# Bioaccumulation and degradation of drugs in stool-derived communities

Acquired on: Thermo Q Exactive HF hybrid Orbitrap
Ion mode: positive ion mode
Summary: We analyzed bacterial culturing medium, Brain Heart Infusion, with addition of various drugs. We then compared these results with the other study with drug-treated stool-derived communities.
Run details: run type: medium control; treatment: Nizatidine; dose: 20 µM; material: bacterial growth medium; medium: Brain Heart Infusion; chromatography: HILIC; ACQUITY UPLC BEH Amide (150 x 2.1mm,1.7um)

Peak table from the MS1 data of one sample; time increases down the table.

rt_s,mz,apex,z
127,576.350,9.0e5,-
127,577.354,6.2e5,-
127,69.706,4.6e5,-
127,482.298,4.5e5,-
127,217.108,4.3e5,-
127,791.416,4.1e5,-
127,327.142,4.0e5,-
127,245.129,3.8e5,-
128,238.192,2.7e6,-
128,287.171,1.1e6,-
128,447.261,9.7e5,-
128,694.414,9.3e5,-
128,150.077,9.0e5,-
128,431.232,8.7e5,-
128,387.260,4.5e5,-
128,149.023,3.7e5,-
128,140.090,4.7e6,-
128,357.229,4.6e6,1
128,169.097,2.9e6,1
128,195.161,2.8e6,-
128,344.182,1.7e6,-
128,271.165,1.1e6,-
128,350.207,8.3e5,-
128,314.179,7.8e5,-
128,233.103,7.3e5,-
128,69.705,6.6e5,-
128,159.092,5.8e5,-
128,403.234,3.9e5,-
129,304.177,3.5e6,-
129,324.146,3.4e6,-
129,83.050,2.6e6,-
129,207.113,1.2e6,-
129,118.098,7.6e5,-
129,271.189,7.5e5,-
129,67.547,6.4e5,-
129,137.071,6.4e5,-
129,67.548,5.4e5,-
129,544.314,5.3e5,-
129,665.306,4.3e5,-
129,297.127,2.8e6,-
129,224.176,2.7e6,-
129,528.249,1.7e6,-
129,202.155,1.0e6,-
129,790.413,8.0e5,-
129,273.145,7.1e5,-
129,754.450,7.1e5,1
129,396.224,5.8e5,-
129,275.106,5.0e5,-
129,176.082,4.8e5,-
129,269.150,4.1e5,-
129,157.134,3.5e5,-
129,183.113,2.2e6,-
129,242.113,1.7e6,-
129,294.167,1.5e6,-
129,214.107,8.5e5,-
129,386.276,7.3e5,-
129,217.155,7.2e5,-
129,680.398,6.8e5,-
129,582.397,3.6e5,-
130,293.172,2.7e6,-
130,257.101,2.2e6,-
130,235.137,2.1e6,-
130,326.171,1.3e6,1
130,76.076,1.1e6,-
130,550.336,1.1e6,1
130,117.102,1.1e6,-
130,413.276,9.9e5,-
130,335.044,9.9e5,-
130,673.403,9.3e5,-
130,479.287,8.9e5,-
130,346.161,8.8e5,-
130,273.075,8.2e5,-
130,374.276,7.6e5,-
130,223.145,5.0e5,-
130,507.209,5.0e5,-
130,546.327,3.9e5,-
130,461.274,3.7e5,-
130,210.124,3.7e5,-
130,235.050,2.6e6,-
130,229.155,2.0e6,-
130,158.096,1.2e6,-
130,549.340,1.1e6,-
130,513.269,1.1e6,-
130,235.149,6.5e5,-
130,171.113,5.5e5,-
130,414.188,4.9e5,-
130,253.119,4.8e5,-
130,425.276,4.1e5,-
130,122.820,4.1e5,-
131,524.345,2.7e6,1
131,386.169,2.3e6,-
131,581.366,1.9e6,1
131,173.129,1.6e6,-
131,657.397,1.4e6,1
131,399.260,1.1e6,1
131,126.066,1.1e6,-
131,422.240,9.7e5,-
131,498.329,6.1e5,-
131,170.081,5.1e5,-
131,292.118,4.4e5,-
131,401.219,3.5e5,-
131,276.171,4.1e6,1
131,221.103,2.9e6,-
131,631.320,2.1e6,-
131,282.156,1.3e6,-
131,225.160,1.2e6,-
131,433.245,1.1e6,1
131,315.192,9.8e5,-
131,602.367,9.5e5,-
131,228.069,7.3e5,-
131,401.276,6.2e5,-
131,553.298,5.4e5,-
131,145.097,5.3e5,-
131,60.546,5.2e5,-
131,616.382,4.8e5,-
131,220.108,4.6e5,-
131,60.547,4.4e5,-
131,799.507,4.1e5,-
131,303.137,4.1e5,-
131,339.167,3.9e5,-
131,436.219,3.9e5,-
131,314.150,3.6e5,-
132,229.064,3.5e6,1
132,393.236,3.5e6,1
132,360.195,3.1e6,1
132,301.097,2.9e6,2
132,638.388,2.7e6,-
132,548.258,1.3e6,-
132,305.150,1.3e6,-
132,259.165,9.2e5,-
132,618.361,8.6e5,-
132,321.145,7.4e5,-
132,399.273,7.2e5,-
132,477.271,6.6e5,1
132,419.190,6.5e5,-
132,349.176,6.3e5,-
132,519.293,5.9e5,-
132,289.224,4.8e5,-
132,336.138,4.5e5,-
132,243.184,4.2e5,-
132,317.171,3.9e5,-
132,267.116,3.6e5,-
132,213.123,4.7e6,1
132,455.262,4.2e6,1
132,207.088,3.9e6,-
132,115.087,3.5e6,-
132,303.106,3.0e6,-
132,153.054,2.4e6,-
132,258.109,1.9e6,-
132,376.161,1.8e6,-
132,461.334,1.7e6,1
132,236.176,1.6e6,-
132,225.087,1.3e6,-
132,181.097,1.3e6,-
132,378.166,1.1e6,-
132,210.160,1.1e6,-
132,547.298,9.7e5,-
132,428.251,8.8e5,-
132,441.224,8.2e5,1
132,355.161,8.1e5,-
132,182.081,7.9e5,-
132,351.203,7.4e5,-
132,99.301,7.4e5,-
132,170.093,7.4e5,-
132,210.111,7.3e5,-
132,302.171,7.2e5,-
132,259.129,6.9e5,-
132,240.123,6.1e5,-
132,414.235,6.0e5,-
132,135.030,5.9e5,-
132,210.135,5.9e5,-
132,172.956,5.4e5,-
132,99.303,5.1e5,-
132,720.381,5.0e5,-
132,379.198,4.9e5,-
132,264.244,4.5e5,-
132,282.181,4.5e5,-
132,62.036,4.4e5,-
132,442.266,4.3e5,-
132,228.135,4.1e5,-
132,298.115,3.9e5,-
132,251.114,3.6e6,1
132,404.133,3.2e6,1
132,185.129,2.7e6,-
132,239.139,1.8e6,-
132,604.346,1.7e6,1
132,240.171,1.6e6,-
132,271.165,1.6e6,-
132,88.076,1.2e6,-
132,268.104,1.2e6,-
132,346.234,1.1e6,-
132,335.146,1.1e6,-
132,258.134,8.4e5,-
132,185.092,8.0e5,-
132,358.209,7.9e5,-
132,279.101,7.9e5,-
132,250.119,5.8e5,-
132,199.108,5.7e5,-
132,232.129,5.6e5,-
132,123.056,5.6e5,-
132,145.134,5.5e5,-
132,190.108,4.3e5,-
132,266.114,4.1e5,-
132,70.066,4.1e5,-
132,394.177,4.1e5,-
132,243.134,4.0e5,-
132,318.166,3.9e5,-
132,322.140,3.7e5,-
132,392.218,3.5e5,-
133,689.435,2.5e6,1
133,358.143,2.2e6,1
133,209.129,1.5e6,-
133,140.082,1.0e6,-
133,484.313,8.6e5,-
133,232.168,7.3e5,-
133,279.668,6.3e5,-
133,183.077,4.6e5,-
133,302.677,4.1e5,-
133,344.182,3.1e6,1
133,235.075,1.8e6,-
133,225.124,1.5e6,-
133,345.221,1.3e6,2
133,317.182,1.3e6,-
133,203.129,1.2e6,-
133,429.235,9.0e5,1
133,653.340,5.0e5,-
133,132.572,4.8e5,-
133,303.211,4.6e5,-
133,132.575,3.8e5,-
134,233.103,2.0e6,-
134,419.232,1.8e6,1
134,193.097,5.9e5,-
134,291.134,4.3e5,-
134,265.653,4.1e5,-
134,338.182,2.3e6,1
134,474.235,8.7e5,1
134,228.123,7.8e5,-
134,162.076,6.6e5,-
134,272.124,4.7e5,-
134,338.051,4.6e5,-
134,470.262,3.8e5,-
134,713.067,3.1e6,1
134,343.188,3.1e6,1
134,711.070,2.4e6,-
134,63.539,2.2e6,-
134,329.150,1.1e6,-
134,334.140,5.3e5,-
134,446.054,5.3e5,-
134,444.057,4.1e5,-
134,499.058,4.1e5,-
135,202.082,2.5e6,-
135,132.066,2.3e6,-
135,146.081,1.5e6,-
135,717.062,1.4e6,-
135,709.074,1.3e6,-
135,279.098,1.0e6,-
135,719.058,6.6e5,-
135,226.119,5.9e5,-
135,63.790,4.5e5,-
135,340.048,4.1e5,-
135,136.076,3.8e5,-
135,160.108,3.1e6,-
135,247.108,2.0e6,1
135,532.166,2.0e6,1
135,317.110,1.7e6,-
135,336.192,1.5e6,-
135,490.276,1.4e6,-
135,267.584,1.0e6,-
135,185.056,9.8e5,-
135,417.217,6.9e5,-
135,130.050,5.5e5,-
135,445.302,4.2e5,-
135,496.276,3.9e5,-
136,279.138,4.1e6,1
136,348.116,2.6e6,-
136,273.192,2.2e6,-
136,84.912,1.3e6,-
136,375.192,1.2e6,-
136,159.124,1.2e6,-
136,157.109,1.1e6,-
136,371.193,9.0e5,-
136,253.030,8.5e5,-
136,427.207,7.9e5,-
136,257.150,6.6e5,-
136,288.156,5.8e5,-
136,86.909,5.8e5,-
136,237.135,5.6e5,-
136,256.130,5.5e5,-
136,223.108,5.1e5,-
136,249.124,4.8e5,-
136,194.129,4.5e5,-
136,368.218,3.7e5,-
136,141.102,3.8e6,-
136,216.098,2.9e6,-
136,227.139,2.9e6,-
136,196.097,1.9e6,-
136,287.172,1.5e6,-
136,63.790,1.3e6,-
136,199.072,1.2e6,-
136,167.082,1.0e6,-
136,110.072,7.8e5,-
136,201.124,5.4e5,-
136,212.140,4.6e5,-
136,229.064,4.5e6,-
136,260.143,3.2e6,-
136,477.238,1.3e6,-
136,601.335,1.0e6,-
136,182.985,8.5e5,-
136,189.114,8.5e5,-
137,112.896,4.4e6,-
137,132.081,2.1e6,-
137,245.051,1.9e6,-
137,301.095,1.8e6,-
137,273.120,1.8e6,-
137,215.139,1.8e6,-
137,332.218,1.5e6,-
137,269.126,1.5e6,-
137,114.893,1.4e6,-
137,77.039,1.2e6,-
137,167.058,1.1e6,-
137,96.310,1.1e6,-
137,96.312,8.8e5,-
137,170.060,8.1e5,-
137,146.060,4.1e6,-
137,210.129,3.9e6,-
137,144.081,3.2e6,1
137,91.055,2.9e6,-
137,159.092,2.8e6,-
137,206.095,1.9e6,-
137,409.187,1.8e6,-
137,190.086,1.8e6,-
137,192.096,1.1e6,-
137,204.042,1.0e6,-
137,354.942,1.0e6,-
137,554.338,7.1e5,-
137,105.799,5.7e5,-
137,317.928,5.1e5,-
137,400.263,5.0e5,-
138,499.199,3.1e6,-
138,664.191,2.7e6,-
138,145.108,1.9e6,-
138,315.931,1.6e6,-
138,591.290,1.5e6,-
138,315.182,1.4e6,-
138,207.113,1.2e6,-
138,515.194,1.1e6,-
138,105.070,7.1e5,-
138,313.144,5.7e5,-
138,484.044,3.6e6,-
138,457.196,3.0e6,-
138,282.049,3.0e6,-
138,130.065,2.5e6,-
138,528.995,2.5e6,-
138,244.093,1.9e6,-
138,146.165,1.6e6,-
138,353.138,1.3e6,-
138,447.031,1.2e6,-
138,112.051,1.2e6,-
138,327.958,1.2e6,-
138,102.047,7.1e5,-
138,537.155,6.0e5,-
138,104.929,4.3e5,-
138,409.921,3.7e6,-
138,433.245,2.4e6,1
138,404.135,1.6e6,-
138,545.118,1.0e6,-
138,79.990,9.8e5,-
138,201.089,8.7e5,-
139,290.847,4.4e6,-
139,131.118,4.2e6,-
139,206.886,3.2e6,-
139,411.049,2.5e6,-
139,252.046,2.5e6,-
139,124.923,2.3e6,-
139,553.335,1.9e6,-
139,114.092,1.9e6,-
139,437.216,1.6e6,-
139,471.201,1.6e6,-
139,302.150,1.5e6,-
139,331.117,1.2e6,-
139,403.149,8.6e5,-
139,173.129,3.0e6,-
139,399.260,2.1e6,-
139,427.219,1.9e6,-
139,293.973,1.8e6,-
139,292.845,1.5e6,-
139,587.319,9.0e5,-
139,558.314,6.2e5,-
140,375.937,4.6e6,-
140,465.175,1.8e6,-
140,87.094,1.6e6,-
140,345.184,1.5e6,-
140,377.935,1.4e6,-
140,461.026,1.2e6,-
140,544.987,1.0e6,-
140,280.819,8.8e5,-
140,75.032,7.6e5,-
140,265.112,3.4e6,-
140,524.308,2.2e6,1
140,469.188,7.3e5,-
